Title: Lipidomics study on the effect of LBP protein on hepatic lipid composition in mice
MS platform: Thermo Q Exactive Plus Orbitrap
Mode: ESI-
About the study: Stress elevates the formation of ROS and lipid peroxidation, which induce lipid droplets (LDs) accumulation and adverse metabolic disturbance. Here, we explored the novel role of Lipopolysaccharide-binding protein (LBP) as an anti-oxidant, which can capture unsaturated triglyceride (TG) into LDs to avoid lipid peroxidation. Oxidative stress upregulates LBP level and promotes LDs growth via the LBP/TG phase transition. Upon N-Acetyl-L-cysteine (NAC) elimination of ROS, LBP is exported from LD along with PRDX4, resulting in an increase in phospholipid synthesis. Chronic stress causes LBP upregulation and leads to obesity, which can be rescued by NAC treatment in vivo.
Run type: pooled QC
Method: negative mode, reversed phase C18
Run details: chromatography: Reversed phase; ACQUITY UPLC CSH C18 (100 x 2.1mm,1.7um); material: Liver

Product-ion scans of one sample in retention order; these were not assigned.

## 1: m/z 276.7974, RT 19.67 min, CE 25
minor, ≤ 5 %: m/z 92.9264,209.0768,218.9154
dominant, > 30 %: m/z 126.9032,276.7973

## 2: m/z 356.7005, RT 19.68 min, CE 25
minor, ≤ 5 %: m/z 94.9233,237.1751,340.1854
intermediate, 5–30 %: m/z 310.9033
dominant, > 30 %: m/z 126.9032,356.7001

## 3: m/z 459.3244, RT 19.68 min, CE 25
minor, ≤ 5 %: m/z 102.9550,144.8915,181.0494,222.8485,323.1047
intermediate, 5–30 %: m/z 265.1457
dominant, > 30 %: m/z 459.3237

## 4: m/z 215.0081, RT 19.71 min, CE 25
minor, ≤ 5 %: m/z 215.0469,215.0572
dominant, > 30 %: m/z 215.0079

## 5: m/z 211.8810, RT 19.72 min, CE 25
minor, ≤ 5 %: m/z 167.8823
intermediate, 5–30 %: m/z 211.8808
dominant, > 30 %: m/z 126.9032

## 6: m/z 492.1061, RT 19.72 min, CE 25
minor, ≤ 5 %: m/z 110.9243,217.8655,481.9529
intermediate, 5–30 %: m/z 220.8517,229.2125
dominant, > 30 %: m/z 456.1296,492.1064

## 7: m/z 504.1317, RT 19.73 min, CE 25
minor, ≤ 5 %: m/z 106.9350
intermediate, 5–30 %: m/z 222.8483,231.9295,299.9172,460.7517
dominant, > 30 %: m/z 458.1274

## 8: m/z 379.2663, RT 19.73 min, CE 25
intermediate, 5–30 %: m/z 110.9246,155.9224,218.8019,232.0493
dominant, > 30 %: m/z 174.9545,184.8616

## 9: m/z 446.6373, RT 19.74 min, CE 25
minor, ≤ 5 %: m/z 76.1991,97.2837,161.7591,165.4720,228.9183,228.9419,301.5451
dominant, > 30 %: m/z 126.9032,446.6368

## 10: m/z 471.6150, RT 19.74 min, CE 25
minor, ≤ 5 %: m/z 87.0987,159.0637,215.0896,227.2010,229.9107,233.1014
intermediate, 5–30 %: m/z 97.0643,126.9034,255.2312
dominant, > 30 %: m/z 344.7112

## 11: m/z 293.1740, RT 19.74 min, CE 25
minor, ≤ 5 %: m/z 144.8865,193.1580,207.1375,237.1098,249.1850
intermediate, 5–30 %: m/z 126.9032,220.1457
dominant, > 30 %: m/z 221.1526,236.1035,293.1764

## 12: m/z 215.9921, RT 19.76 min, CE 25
minor, ≤ 5 %: m/z 144.0072
intermediate, 5–30 %: m/z 125.8715,157.8613
dominant, > 30 %: m/z 215.9921

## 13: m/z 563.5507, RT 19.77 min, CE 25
minor, ≤ 5 %: m/z 230.5449,243.3436,301.5626,343.7122,497.9101,563.5490
dominant, > 30 %: m/z 436.6461

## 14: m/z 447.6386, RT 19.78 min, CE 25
intermediate, 5–30 %: m/z 140.1649,144.8942,320.3537,348.8723,406.2966
dominant, > 30 %: m/z 126.9035

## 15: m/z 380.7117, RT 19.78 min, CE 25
minor, ≤ 5 %: m/z 230.8514
dominant, > 30 %: m/z 126.9032,380.7118

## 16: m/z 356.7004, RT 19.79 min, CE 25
minor, ≤ 5 %: m/z 97.9859,307.0984
intermediate, 5–30 %: m/z 222.8478,310.9040
dominant, > 30 %: m/z 126.9032,356.7000

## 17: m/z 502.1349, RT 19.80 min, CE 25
intermediate, 5–30 %: m/z 110.9354,165.2143,168.0456,343.3751
dominant, > 30 %: m/z 220.8513,456.1293

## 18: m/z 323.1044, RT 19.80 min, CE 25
minor, ≤ 5 %: m/z 126.9030,141.9845,144.8881,150.1447
intermediate, 5–30 %: m/z 323.1027
dominant, > 30 %: m/z 265.1460

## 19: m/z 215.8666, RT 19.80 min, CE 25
dominant, > 30 %: m/z 125.8714,144.0072,157.8613

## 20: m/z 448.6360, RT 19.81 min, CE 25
minor, ≤ 5 %: m/z 384.0491
intermediate, 5–30 %: m/z 228.8969
dominant, > 30 %: m/z 126.9032

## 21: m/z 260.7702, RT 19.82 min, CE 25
intermediate, 5–30 %: m/z 125.0955,227.9441
dominant, > 30 %: m/z 126.9032,187.0957,260.7697

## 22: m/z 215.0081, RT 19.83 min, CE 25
minor, ≤ 5 %: m/z 214.9581
dominant, > 30 %: m/z 215.0079

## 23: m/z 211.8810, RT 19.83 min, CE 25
minor, ≤ 5 %: m/z 129.8651,161.8553
intermediate, 5–30 %: m/z 211.8807
dominant, > 30 %: m/z 126.9032

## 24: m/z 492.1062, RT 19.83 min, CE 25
minor, ≤ 5 %: m/z 253.8571
intermediate, 5–30 %: m/z 220.8518,229.2171
dominant, > 30 %: m/z 456.1292,492.1053

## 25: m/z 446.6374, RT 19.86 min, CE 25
minor, ≤ 5 %: m/z 89.6791,215.4973,229.8933,301.5475,406.2685
dominant, > 30 %: m/z 126.9032,446.6372

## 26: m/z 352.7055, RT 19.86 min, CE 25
minor, ≤ 5 %: m/z 137.0228,218.8652,347.8731
intermediate, 5–30 %: m/z 146.9375
dominant, > 30 %: m/z 126.9032,352.7053

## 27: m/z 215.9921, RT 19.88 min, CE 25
minor, ≤ 5 %: m/z 144.0071
intermediate, 5–30 %: m/z 125.8714,157.8612
dominant, > 30 %: m/z 215.9919

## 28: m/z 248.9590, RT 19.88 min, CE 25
minor, ≤ 5 %: m/z 99.9237,115.9191,154.9715,158.9376,181.0491
intermediate, 5–30 %: m/z 126.9036
dominant, > 30 %: m/z 112.9839

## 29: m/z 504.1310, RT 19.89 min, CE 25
intermediate, 5–30 %: m/z 222.8490,231.9300,244.2532,299.9172,404.3401
dominant, > 30 %: m/z 458.1262

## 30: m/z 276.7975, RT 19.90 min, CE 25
minor, ≤ 5 %: m/z 92.9261,228.5686
dominant, > 30 %: m/z 126.9032,276.7973

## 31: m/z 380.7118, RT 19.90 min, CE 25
dominant, > 30 %: m/z 126.9032,380.7115

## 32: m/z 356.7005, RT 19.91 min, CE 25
minor, ≤ 5 %: m/z 94.9231,99.0058
intermediate, 5–30 %: m/z 310.9041
dominant, > 30 %: m/z 126.9032,356.7000

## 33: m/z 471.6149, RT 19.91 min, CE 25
intermediate, 5–30 %: m/z 97.0642,126.9039,159.0645,215.0904,226.9544,233.1024,255.2314
dominant, > 30 %: m/z 344.7107

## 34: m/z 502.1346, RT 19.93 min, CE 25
minor, ≤ 5 %: m/z 93.9545,98.0409,110.9243,457.8033,477.3019
intermediate, 5–30 %: m/z 220.8518
dominant, > 30 %: m/z 456.1292

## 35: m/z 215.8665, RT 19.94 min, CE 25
dominant, > 30 %: m/z 125.8714,144.0072,157.8613

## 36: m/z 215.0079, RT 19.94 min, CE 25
minor, ≤ 5 %: m/z 214.9586
dominant, > 30 %: m/z 215.0079

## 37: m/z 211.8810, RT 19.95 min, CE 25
intermediate, 5–30 %: m/z 211.8806
dominant, > 30 %: m/z 126.9032

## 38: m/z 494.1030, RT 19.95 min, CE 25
minor, ≤ 5 %: m/z 75.9470,379.3413
intermediate, 5–30 %: m/z 157.9823,220.8515,221.9010,222.8487
dominant, > 30 %: m/z 456.1311,458.1266,494.1031

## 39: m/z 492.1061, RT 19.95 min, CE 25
minor, ≤ 5 %: m/z 147.0383,148.1802
intermediate, 5–30 %: m/z 220.8512
dominant, > 30 %: m/z 456.1292,492.1065

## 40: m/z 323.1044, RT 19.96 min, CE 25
minor, ≤ 5 %: m/z 126.9029,168.0345,186.8578,254.9177,282.2895
intermediate, 5–30 %: m/z 102.9548,323.1042
dominant, > 30 %: m/z 265.1460

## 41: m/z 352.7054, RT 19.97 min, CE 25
minor, ≤ 5 %: m/z 91.9443,146.9364,218.8669,229.9058
dominant, > 30 %: m/z 126.9033,352.7053

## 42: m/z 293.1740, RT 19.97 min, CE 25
minor, ≤ 5 %: m/z 152.0117,193.1583,208.0627,229.7635,249.1837
intermediate, 5–30 %: m/z 126.9034,220.1456
dominant, > 30 %: m/z 221.1526,236.1035,293.1760

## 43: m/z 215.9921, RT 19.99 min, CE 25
minor, ≤ 5 %: m/z 144.0071
intermediate, 5–30 %: m/z 125.8714,157.8613
dominant, > 30 %: m/z 215.9919

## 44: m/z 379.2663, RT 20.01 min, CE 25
intermediate, 5–30 %: m/z 115.9533,120.8944,126.9030,165.1301,168.0426
dominant, > 30 %: m/z 174.9542,184.8617

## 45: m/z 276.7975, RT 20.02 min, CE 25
minor, ≤ 5 %: m/z 92.9260,209.0784
dominant, > 30 %: m/z 126.9032,276.7973

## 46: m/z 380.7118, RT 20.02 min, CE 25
minor, ≤ 5 %: m/z 230.8796
dominant, > 30 %: m/z 126.9032,380.7115

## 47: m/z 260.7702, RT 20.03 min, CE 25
minor, ≤ 5 %: m/z 114.8821
intermediate, 5–30 %: m/z 125.0952,187.0960
dominant, > 30 %: m/z 126.9032,260.7701

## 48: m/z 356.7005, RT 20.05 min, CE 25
minor, ≤ 5 %: m/z 222.8484,289.8628,304.0036,331.7389
intermediate, 5–30 %: m/z 310.9019
dominant, > 30 %: m/z 126.9031,356.7006

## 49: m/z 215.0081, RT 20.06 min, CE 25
minor, ≤ 5 %: m/z 214.9588,215.0560
dominant, > 30 %: m/z 215.0079

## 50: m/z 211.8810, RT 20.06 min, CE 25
intermediate, 5–30 %: m/z 211.8808
dominant, > 30 %: m/z 126.9032

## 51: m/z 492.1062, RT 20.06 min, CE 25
minor, ≤ 5 %: m/z 92.0573,144.8925,314.6659,454.1373,467.2110
intermediate, 5–30 %: m/z 220.8508,229.2168
dominant, > 30 %: m/z 456.1294,492.1068

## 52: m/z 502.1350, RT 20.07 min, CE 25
minor, ≤ 5 %: m/z 229.8361,405.4130
intermediate, 5–30 %: m/z 220.8516
dominant, > 30 %: m/z 456.1297

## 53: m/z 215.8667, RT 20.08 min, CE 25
dominant, > 30 %: m/z 125.8715,144.0073,157.8612

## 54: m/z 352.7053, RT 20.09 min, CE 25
minor, ≤ 5 %: m/z 146.9365,168.0355,195.8459,229.8947
dominant, > 30 %: m/z 126.9032,352.7052

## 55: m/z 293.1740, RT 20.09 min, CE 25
minor, ≤ 5 %: m/z 121.0442,193.1583,208.0631,214.0571,249.1842
intermediate, 5–30 %: m/z 126.9033,220.1448
dominant, > 30 %: m/z 221.1528,236.1036,293.1762

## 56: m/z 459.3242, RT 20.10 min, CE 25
minor, ≤ 5 %: m/z 82.1006,93.9506,222.8475,323.1035,396.9998
intermediate, 5–30 %: m/z 265.1453
dominant, > 30 %: m/z 459.3239

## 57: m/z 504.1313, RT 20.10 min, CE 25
minor, ≤ 5 %: m/z 119.0140,460.5527
intermediate, 5–30 %: m/z 187.9398,204.8379,222.8492,228.8500,231.9298,234.0181,299.9167
dominant, > 30 %: m/z 458.1270

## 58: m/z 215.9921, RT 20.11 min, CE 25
minor, ≤ 5 %: m/z 144.0070
intermediate, 5–30 %: m/z 125.8714,157.8611
dominant, > 30 %: m/z 215.9917

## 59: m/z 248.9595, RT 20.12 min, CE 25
minor, ≤ 5 %: m/z 84.0487,99.9242,115.9188,123.0351,126.9033,154.9725,158.9369,210.9482
dominant, > 30 %: m/z 112.9839

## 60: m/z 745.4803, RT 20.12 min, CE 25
intermediate, 5–30 %: m/z 76.0180,120.9545,126.9035,150.9474,171.1134
dominant, > 30 %: m/z 699.4731

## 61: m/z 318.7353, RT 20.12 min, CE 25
minor, ≤ 5 %: m/z 184.8742
intermediate, 5–30 %: m/z 126.9029,201.8780
dominant, > 30 %: m/z 318.7354

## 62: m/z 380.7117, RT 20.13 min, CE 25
dominant, > 30 %: m/z 126.9032,380.7116

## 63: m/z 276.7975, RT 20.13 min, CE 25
minor, ≤ 5 %: m/z 92.9262,209.0773
dominant, > 30 %: m/z 126.9032,276.7972

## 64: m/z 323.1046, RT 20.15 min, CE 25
minor, ≤ 5 %: m/z 102.9552,126.9031,305.2108
intermediate, 5–30 %: m/z 323.1030
dominant, > 30 %: m/z 265.1461

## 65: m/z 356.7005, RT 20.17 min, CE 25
minor, ≤ 5 %: m/z 117.1039,119.0523,135.0374,168.0425,215.1333,220.1028,305.6947
intermediate, 5–30 %: m/z 310.9027
dominant, > 30 %: m/z 126.9032,356.7002

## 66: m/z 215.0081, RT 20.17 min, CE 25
minor, ≤ 5 %: m/z 214.9582,215.0560
dominant, > 30 %: m/z 215.0079

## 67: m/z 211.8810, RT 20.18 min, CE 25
minor, ≤ 5 %: m/z 161.8550
intermediate, 5–30 %: m/z 211.8808
dominant, > 30 %: m/z 126.9032

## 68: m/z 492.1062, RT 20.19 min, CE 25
minor, ≤ 5 %: m/z 76.8841,79.9407,95.0531
intermediate, 5–30 %: m/z 220.8513,456.2001
dominant, > 30 %: m/z 456.1292,492.1065

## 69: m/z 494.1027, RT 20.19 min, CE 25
intermediate, 5–30 %: m/z 220.8511,221.9017,222.8488,226.9485,226.9727,231.9315,289.8870
dominant, > 30 %: m/z 456.1297,458.1266,494.1035

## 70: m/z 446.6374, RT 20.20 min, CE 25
minor, ≤ 5 %: m/z 110.9281,149.8516,228.9311,228.9537,260.1461
dominant, > 30 %: m/z 126.9032

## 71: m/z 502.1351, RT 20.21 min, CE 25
intermediate, 5–30 %: m/z 80.9934,102.9537,115.8729,126.9041,180.2262,185.9440,220.8510
dominant, > 30 %: m/z 456.1294

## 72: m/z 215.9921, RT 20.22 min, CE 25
minor, ≤ 5 %: m/z 125.8715,144.0073,157.8612
dominant, > 30 %: m/z 215.9914

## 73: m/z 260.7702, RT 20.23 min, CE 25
minor, ≤ 5 %: m/z 110.9345,124.8956
intermediate, 5–30 %: m/z 125.0957,187.0960
dominant, > 30 %: m/z 126.9032,260.7702

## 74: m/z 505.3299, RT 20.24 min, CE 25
intermediate, 5–30 %: m/z 222.8478,223.8467,232.9328
dominant, > 30 %: m/z 459.1274,459.3235

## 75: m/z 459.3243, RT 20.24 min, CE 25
minor, ≤ 5 %: m/z 341.7990,360.3765
intermediate, 5–30 %: m/z 102.9549,265.1458,323.1034
dominant, > 30 %: m/z 459.3239

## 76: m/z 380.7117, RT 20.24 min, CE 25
minor, ≤ 5 %: m/z 110.9248
dominant, > 30 %: m/z 126.9032,380.7115

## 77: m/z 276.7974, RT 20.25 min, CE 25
minor, ≤ 5 %: m/z 92.9261,204.9363,209.0771
dominant, > 30 %: m/z 126.9032,276.7972

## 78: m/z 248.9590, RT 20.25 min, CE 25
minor, ≤ 5 %: m/z 99.9239,115.9187,116.9271,126.9035,168.0369,180.9704,205.0857,210.9496,231.1254
dominant, > 30 %: m/z 112.9838

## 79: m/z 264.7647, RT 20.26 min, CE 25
minor, ≤ 5 %: m/z 144.8837,146.8965,207.0639
intermediate, 5–30 %: m/z 96.9581,190.8858
dominant, > 30 %: m/z 126.9032,264.7648

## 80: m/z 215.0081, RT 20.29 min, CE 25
minor, ≤ 5 %: m/z 214.9582,215.0558,215.1266
dominant, > 30 %: m/z 215.0079

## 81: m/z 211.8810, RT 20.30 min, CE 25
intermediate, 5–30 %: m/z 211.8808
dominant, > 30 %: m/z 126.9032

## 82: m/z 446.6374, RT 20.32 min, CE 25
intermediate, 5–30 %: m/z 83.8714,168.0321,172.0779,174.9541,226.9642,242.9392,326.8770,399.2325,406.1420
dominant, > 30 %: m/z 126.9032

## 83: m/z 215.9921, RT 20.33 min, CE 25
minor, ≤ 5 %: m/z 125.8714,144.0073,157.8613
dominant, > 30 %: m/z 215.9916

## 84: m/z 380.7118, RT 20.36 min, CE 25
dominant, > 30 %: m/z 126.9032,380.7116

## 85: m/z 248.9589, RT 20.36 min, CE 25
minor, ≤ 5 %: m/z 180.9710
dominant, > 30 %: m/z 112.9838

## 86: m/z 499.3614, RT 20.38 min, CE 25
intermediate, 5–30 %: m/z 126.9033,158.9743,227.0292,356.1349
dominant, > 30 %: m/z 125.0953,187.0952,243.1226,255.2311,261.1327,499.3640

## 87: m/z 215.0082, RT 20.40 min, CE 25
minor, ≤ 5 %: m/z 215.0469,215.0569
dominant, > 30 %: m/z 215.0079

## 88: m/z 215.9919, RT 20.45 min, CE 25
minor, ≤ 5 %: m/z 125.8716,144.0070,157.8615
dominant, > 30 %: m/z 215.9920

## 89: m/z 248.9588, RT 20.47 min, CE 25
minor, ≤ 5 %: m/z 180.9712
dominant, > 30 %: m/z 112.9838

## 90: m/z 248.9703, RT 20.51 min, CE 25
minor, ≤ 5 %: m/z 180.9711
dominant, > 30 %: m/z 112.9838,248.9714

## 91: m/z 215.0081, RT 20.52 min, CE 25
minor, ≤ 5 %: m/z 214.9588,215.0570
dominant, > 30 %: m/z 215.0078

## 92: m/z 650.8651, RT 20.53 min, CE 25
intermediate, 5–30 %: m/z 146.0269,151.9534,226.9647,378.9159,534.6453,549.1285
dominant, > 30 %: m/z 174.9544,242.9418,310.9288

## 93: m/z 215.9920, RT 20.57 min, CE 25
minor, ≤ 5 %: m/z 144.0072
dominant, > 30 %: m/z 215.9920

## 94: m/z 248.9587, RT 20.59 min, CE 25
minor, ≤ 5 %: m/z 180.9716
dominant, > 30 %: m/z 112.9838

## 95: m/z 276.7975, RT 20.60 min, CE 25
minor, ≤ 5 %: m/z 126.1196,136.6118,274.5516
dominant, > 30 %: m/z 126.9031,276.7972

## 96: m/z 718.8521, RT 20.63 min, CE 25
minor, ≤ 5 %: m/z 242.9133,423.7031
intermediate, 5–30 %: m/z 112.9839,226.9650,294.9513,378.9168,446.9061
dominant, > 30 %: m/z 174.9544,242.9417,310.9290

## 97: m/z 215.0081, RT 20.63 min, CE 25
minor, ≤ 5 %: m/z 214.9595,214.9685,215.0467,215.0573
dominant, > 30 %: m/z 215.0079

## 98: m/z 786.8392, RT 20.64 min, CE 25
intermediate, 5–30 %: m/z 112.9839,226.9631,227.9916,248.8019,294.9498,446.8972
dominant, > 30 %: m/z 174.9543,242.9419,310.9294,378.9143

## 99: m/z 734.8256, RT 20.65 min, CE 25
intermediate, 5–30 %: m/z 180.9708,248.9586,310.9283
dominant, > 30 %: m/z 112.9840,174.9546,190.9264,242.9409,258.9128,326.9006,394.8894

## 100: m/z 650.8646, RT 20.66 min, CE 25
intermediate, 5–30 %: m/z 112.9555,135.9202,226.9640,228.8124,300.0606,378.9170,625.8506
dominant, > 30 %: m/z 174.9543,242.9418,310.9298
